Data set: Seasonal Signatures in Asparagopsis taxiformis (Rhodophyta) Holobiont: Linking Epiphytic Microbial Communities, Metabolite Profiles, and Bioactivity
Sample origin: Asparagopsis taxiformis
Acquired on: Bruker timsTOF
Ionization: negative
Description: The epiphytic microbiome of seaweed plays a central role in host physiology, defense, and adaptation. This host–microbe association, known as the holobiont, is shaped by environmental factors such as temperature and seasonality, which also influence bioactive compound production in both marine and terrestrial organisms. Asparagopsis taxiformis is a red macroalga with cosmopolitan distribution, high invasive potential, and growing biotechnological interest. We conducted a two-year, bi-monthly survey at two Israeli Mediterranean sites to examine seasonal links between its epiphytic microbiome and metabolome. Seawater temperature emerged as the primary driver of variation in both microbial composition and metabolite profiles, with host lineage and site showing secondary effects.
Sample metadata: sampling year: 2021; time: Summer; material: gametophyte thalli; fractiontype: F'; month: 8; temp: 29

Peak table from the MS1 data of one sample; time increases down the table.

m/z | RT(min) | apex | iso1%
173.0129 | 0.70 | 2.9e3 | -
394.6564 | 0.70 | 1.9e3 | -
220.9959 | 0.72 | 2.4e3 | -
271.8440 | 0.79 | 3.1e3 | -
442.6420 | 0.84 | 1.6e3 | -
258.8433 | 0.87 | 3.0e3 | -
435.6519 | 0.91 | 2.8e3 | -
256.8451 | 0.91 | 1.8e3 | -
260.8413 | 0.91 | 1.7e3 | -
227.8303 | 0.99 | 1.8e3 | -
439.6467 | 1.01 | 2.0e3 | -
337.7397 | 1.03 | 3.0e3 | -
531.6287 | 1.20 | 4.0e3 | -
404.7241 | 1.29 | 3.2e3 | -
148.9618 | 1.46 | 1.6e3 | -
132.9820 | 1.58 | 1.6e3 | -
255.2329 | 1.66 | 1.4e3 | -
256.8908 | 1.80 | 2.0e3 | -
172.8429 | 1.80 | 1.3e3 | -
404.7802 | 1.82 | 1.4e3 | -
148.9616 | 1.83 | 1.3e3 | -
280.9062 | 1.85 | 1.3e3 | -
255.2329 | 1.87 | 1.2e3 | -
322.8622 | 1.95 | 1.5e3 | -
198.9538 | 1.97 | 1.1e3 | -
156.9430 | 2.14 | 1.9e3 | -
264.9254 | 2.19 | 1.2e3 | -
388.8335 | 2.37 | 1.2e3 | -
255.2328 | 2.38 | 1.2e3 | -
116.9504 | 2.43 | 1.4e3 | -
176.9359 | 2.49 | 1.2e3 | -
322.8627 | 2.55 | 1.3e3 | -
264.9255 | 2.66 | 1.1e3 | -
143.9155 | 2.71 | 1.7e3 | -
256.8909 | 2.74 | 1.3e3 | -
246.9286 | 2.85 | 1.4e3 | -
255.2331 | 2.90 | 1.3e3 | -
334.8965 | 2.95 | 1.4e3 | -
264.9251 | 3.55 | 1.3e3 | -
264.9081 | 3.65 | 1.5e3 | -
262.9068 | 3.67 | 1.3e3 | -
255.2331 | 3.69 | 1.4e3 | -
434.8433 | 3.75 | 1.2e3 | -
204.9132 | 3.82 | 1.5e3 | -
143.9155 | 3.87 | 1.4e3 | -
144.9754 | 3.89 | 2.5e3 | -
100.9857 | 3.93 | 3.0e3 | -
224.9158 | 3.94 | 1.4e3 | -
372.8224 | 3.98 | 2.6e3 | -
346.8464 | 4.05 | 1.4e3 | -
172.8427 | 4.05 | 1.2e3 | -
288.8869 | 4.10 | 2.1e3 | -
434.8437 | 4.10 | 1.5e3 | -
328.8794 | 4.13 | 3.3e3 | -
262.9073 | 4.15 | 1.2e3 | -
264.9082 | 4.17 | 1.2e3 | -
310.8773 | 4.18 | 1.2e3 | -
394.8505 | 4.20 | 2.7e3 | -
406.7236 | 4.20 | 1.3e3 | -
255.2327 | 4.22 | 1.4e3 | -
306.8971 | 4.25 | 1.5e3 | -
188.9053 | 4.25 | 1.4e3 | -
420.1869 | 4.30 | 3.3e3 | -
350.8698 | 4.34 | 1.4e3 | -
356.7401 | 4.39 | 2.4e3 | -
362.7336 | 4.39 | 2.0e3 | -
262.9070 | 4.47 | 1.2e3 | -
347.1241 | 4.53 | 1.9e3 | -
508.5889 | 4.54 | 1.4e3 | -
248.9228 | 4.58 | 1.9e3 | -
422.1350 | 4.59 | 2.1e3 | -
350.8701 | 4.70 | 1.7e3 | -
255.2331 | 4.70 | 1.4e3 | -
306.8976 | 4.77 | 1.6e3 | -
157.1233 | 4.78 | 2.7e3 | -
246.9275 | 4.78 | 2.2e3 | -
374.8364 | 4.78 | 2.0e3 | -
143.9154 | 4.78 | 1.6e3 | -
188.9053 | 4.78 | 1.3e3 | -
215.0015 | 4.78 | 1.1e3 | -
195.1392 | 4.84 | 1.8e3 | -
136.0402 | 4.85 | 1.8e3 | -
209.1544 | 4.87 | 3.0e3 | -
253.1443 | 4.87 | 2.3e3 | -
156.0663 | 4.94 | 4.0e3 | -
310.8774 | 4.96 | 1.6e3 | -
182.9889 | 4.98 | 1.8e3 | -
236.0962 | 4.98 | 1.6e3 | -
458.6724 | 5.05 | 1.8e3 | -
533.2239 | 5.05 | 1.8e3 | -
422.1353 | 5.07 | 3.5e3 | -
444.1174 | 5.07 | 2.2e3 | -
402.8334 | 5.07 | 1.5e3 | -
299.0442 | 5.13 | 3.1e3 | -
301.0516 | 5.19 | 2.8e3 | -
410.7252 | 5.21 | 3.8e3 | -
252.7512 | 5.21 | 3.7e3 | -
250.7533 | 5.21 | 3.5e3 | -
117.9285 | 5.25 | 2.1e3 | -
456.6305 | 5.27 | 2.4e3 | -
458.6291 | 5.29 | 3.4e3 | -
460.6281 | 5.29 | 2.9e3 | -
144.9646 | 5.30 | 1.9e3 | -
372.6721 | 5.30 | 1.8e3 | -
358.7375 | 5.30 | 1.6e3 | -
370.6737 | 5.30 | 1.5e3 | -
408.7198 | 5.33 | 3.4e3 | -
160.8427 | 5.33 | 2.0e3 | -
360.7367 | 5.33 | 1.5e3 | -
241.0749 | 5.35 | 2.3e3 | -
448.6438 | 5.39 | 3.8e3 | -
446.6458 | 5.39 | 3.0e3 | -
450.6416 | 5.41 | 3.1e3 | -
480.1736 | 5.43 | 2.7e3 | -
498.1247 | 5.43 | 2.2e3 | -
500.1235 | 5.43 | 2.0e3 | -
355.1502 | 5.49 | 3.8e3 | -
343.2485 | 5.49 | 2.3e3 | -
345.1454 | 5.49 | 1.5e3 | -
164.0715 | 5.51 | 2.3e3 | -
121.0294 | 5.59 | 2.7e3 | -
237.0642 | 5.59 | 2.2e3 | -
215.0823 | 5.59 | 2.1e3 | -
399.0934 | 5.59 | 2.0e3 | -
487.0469 | 5.59 | 2.0e3 | -
421.0749 | 5.59 | 1.7e3 | -
664.0462 | 5.59 | 1.7e3 | -
221.0847 | 5.61 | 2.7e3 | -
518.0908 | 5.61 | 2.2e3 | -
161.1000 | 5.64 | 1.5e3 | -
188.9052 | 5.65 | 1.8e3 | -
233.0852 | 5.69 | 1.9e3 | -
195.1388 | 5.71 | 2.5e3 | -
239.1286 | 5.71 | 2.1e3 | -
251.1293 | 5.72 | 1.6e3 | -
144.9646 | 5.72 | 1.4e3 | -
350.8700 | 5.74 | 1.9e3 | -
448.8283 | 5.77 | 1.7e3 | -
166.9573 | 5.77 | 1.5e3 | -
227.1651 | 5.77 | 1.2e3 | -
446.8308 | 5.79 | 2.2e3 | -
270.9429 | 5.81 | 1.5e3 | -
525.0161 | 5.83 | 3.6e3 | -
310.8777 | 5.83 | 2.0e3 | -
300.0911 | 5.84 | 4.0e3 | -
182.9881 | 5.84 | 1.3e3 | -
700.5886 | 5.86 | 1.3e3 | -
506.8318 | 5.88 | 1.5e3 | -
473.8696 | 5.89 | 2.4e3 | -
166.9571 | 5.89 | 1.4e3 | -
276.7991 | 5.91 | 1.1e3 | -
440.8600 | 5.93 | 2.4e3 | -
229.1014 | 5.93 | 1.4e3 | -
237.0983 | 5.95 | 1.7e3 | -
204.9709 | 5.95 | 1.2e3 | -
248.0804 | 5.96 | 2.3e3 | -
253.0929 | 5.96 | 2.0e3 | -
407.0227 | 5.98 | 2.2e3 | -
195.1388 | 6.00 | 3.9e3 | -
497.1664 | 6.03 | 1.9e3 | -
416.8416 | 6.03 | 1.6e3 | -
244.9057 | 6.05 | 2.0e3 | -
610.6012 | 6.05 | 1.6e3 | -
162.9599 | 6.07 | 2.8e3 | -
269.1219 | 6.09 | 1.4e3 | -
218.9310 | 6.10 | 3.3e3 | -
209.1548 | 6.10 | 2.2e3 | -
528.5511 | 6.10 | 1.7e3 | -
407.0391 | 6.12 | 3.8e3 | -
279.1269 | 6.12 | 2.6e3 | -
144.9753 | 6.12 | 1.5e3 | -
291.1603 | 6.14 | 2.8e3 | -
241.2171 | 6.18 | 1.4e3 | -
182.8248 | 6.20 | 2.0e3 | -
277.1447 | 6.22 | 2.6e3 | -
165.1285 | 6.22 | 2.1e3 | -
586.9062 | 6.25 | 4.1e3 | -
576.4979 | 6.25 | 3.6e3 | -
588.9036 | 6.25 | 3.5e3 | -
568.5057 | 6.25 | 3.4e3 | -
584.9093 | 6.25 | 2.2e3 | -
506.9799 | 6.25 | 1.8e3 | -
352.2131 | 6.28 | 3.4e3 | -
326.9061 | 6.28 | 1.7e3 | -
184.9677 | 6.28 | 1.4e3 | -
269.2120 | 6.32 | 2.9e3 | -
515.3040 | 6.32 | 2.2e3 | -
524.5478 | 6.32 | 2.0e3 | -
250.7541 | 6.32 | 1.7e3 | -
246.8984 | 6.32 | 1.3e3 | -
140.9780 | 6.33 | 3.3e3 | -
239.0593 | 6.33 | 2.4e3 | -
305.1760 | 6.33 | 1.3e3 | -
315.2544 | 6.39 | 4.0e3 | -
246.9424 | 6.39 | 1.0e3 | -
166.9571 | 6.42 | 1.6e3 | -
184.8225 | 6.42 | 1.2e3 | -
246.8980 | 6.44 | 1.7e3 | -
267.1966 | 6.45 | 1.4e3 | -
425.0685 | 6.47 | 2.5e3 | -
